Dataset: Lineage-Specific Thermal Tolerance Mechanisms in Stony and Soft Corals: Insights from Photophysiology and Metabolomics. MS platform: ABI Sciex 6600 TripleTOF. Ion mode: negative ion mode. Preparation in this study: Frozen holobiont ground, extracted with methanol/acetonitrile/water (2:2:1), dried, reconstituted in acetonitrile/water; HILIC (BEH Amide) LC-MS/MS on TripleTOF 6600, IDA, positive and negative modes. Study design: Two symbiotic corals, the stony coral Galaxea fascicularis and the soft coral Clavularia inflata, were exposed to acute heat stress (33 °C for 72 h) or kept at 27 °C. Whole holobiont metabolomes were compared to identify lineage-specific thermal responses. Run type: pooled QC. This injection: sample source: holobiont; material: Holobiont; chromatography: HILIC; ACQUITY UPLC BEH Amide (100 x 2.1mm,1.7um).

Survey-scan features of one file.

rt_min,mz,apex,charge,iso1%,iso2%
6.19,551.033,3.6e7,1,16,4
6.19,427.019,3.4e7,1,11,4
6.19,739.000,3.4e7,1,19,6
6.19,509.022,3.0e7,1,13,4
6.19,99.006,2.5e7,-,-,-
6.19,696.989,2.1e7,1,17,6
6.19,680.958,2.1e7,1,19,6
6.19,762.961,2.0e7,1,17,7
6.19,821.003,1.9e7,1,23,6
6.19,181.009,1.6e7,1,6,-
6.19,844.964,1.5e7,1,19,9
6.44,179.056,4.7e7,1,7,1
6.44,85.004,4.5e7,-,-,-
6.48,239.077,1.6e7,1,9,2
6.63,85.004,4.5e7,-,-,-
6.67,85.004,4.2e7,-,-,-
6.77,194.906,2.0e7,-,-,-
6.80,216.909,2.2e7,-,-,-
6.81,96.960,7.2e8,1,0,5
6.81,194.928,2.0e8,1,0,10
6.84,238.892,2.9e8,1,0,2
6.84,85.004,5.0e7,-,-,-
6.84,92.025,2.5e7,-,-,-
6.84,478.791,2.0e7,-,-,-
6.86,174.937,2.9e7,-,-,-
6.86,83.025,2.0e7,-,-,-
7.00,85.004,4.6e7,-,-,-
7.14,85.004,4.5e7,-,-,-
7.24,85.004,4.4e7,-,-,-
7.31,85.004,4.6e7,-,-,-
7.44,85.004,4.1e7,-,-,-
7.50,85.004,4.5e7,-,-,-
7.73,85.004,4.6e7,-,-,-
7.89,85.004,4.5e7,-,-,-
7.95,85.004,4.3e7,-,-,-
8.03,83.025,1.8e7,-,-,-
8.06,85.004,4.3e7,-,-,-
8.13,217.003,1.5e7,-,-,-
8.14,201.026,2.0e7,-,-,-
8.16,85.004,4.3e7,-,-,-
8.18,116.929,1.5e7,-,-,-
8.20,85.004,4.2e7,-,-,-
8.27,116.929,1.4e7,-,-,-
8.31,194.906,3.2e7,-,-,-
8.32,116.929,1.5e7,-,-,-
8.37,85.004,4.5e7,1,2,-
8.44,85.004,4.1e7,-,-,-
8.62,85.004,4.1e7,-,-,-
8.74,85.004,4.1e7,-,-,-
8.99,85.004,4.4e7,-,-,-
9.24,85.004,3.9e7,-,-,-
9.84,172.958,3.8e7,1,0,7
9.84,154.947,1.8e7,-,-,-
9.87,85.004,3.5e7,-,-,-
10.06,85.004,3.5e7,-,-,-
10.10,85.004,3.6e7,-,-,-
10.16,85.004,4.1e7,-,-,-
10.20,91.030,1.7e7,-,-,-
10.24,91.030,1.8e7,-,-,-
10.25,85.004,5.2e7,-,-,-
10.41,126.971,2.7e7,-,-,-
10.45,83.025,1.6e7,-,-,-
10.48,149.995,5.7e7,-,-,-
10.48,85.004,3.9e7,-,-,-
10.48,126.970,3.0e7,-,-,-
10.54,126.971,2.9e7,-,-,-
10.55,85.004,3.9e7,-,-,-
10.56,116.929,1.9e7,-,-,-
10.56,91.030,1.4e7,-,-,-
10.67,83.025,1.5e7,-,-,-
10.70,85.004,4.1e7,-,-,-
10.74,91.030,1.8e7,-,-,-
10.78,85.004,4.4e7,-,-,-
10.92,85.004,4.3e7,-,-,-
11.03,126.970,2.2e7,-,-,-
11.06,85.004,4.6e7,-,-,-
11.07,91.030,1.5e7,-,-,-
11.08,85.004,4.9e7,-,-,-
11.21,85.004,4.8e7,-,-,-
11.34,126.971,2.9e7,-,-,-
11.38,85.004,4.8e7,-,-,-
11.51,116.929,2.0e7,-,-,-
11.58,85.004,5.1e7,-,-,-
11.58,126.971,2.7e7,-,-,-
11.59,116.929,2.1e7,-,-,-
11.74,116.929,2.1e7,-,-,-
11.81,85.004,5.0e7,-,-,-
11.82,116.929,2.3e7,-,-,-
11.89,85.004,5.0e7,-,-,-
11.89,116.929,2.2e7,-,-,-
11.93,85.004,5.1e7,-,-,-
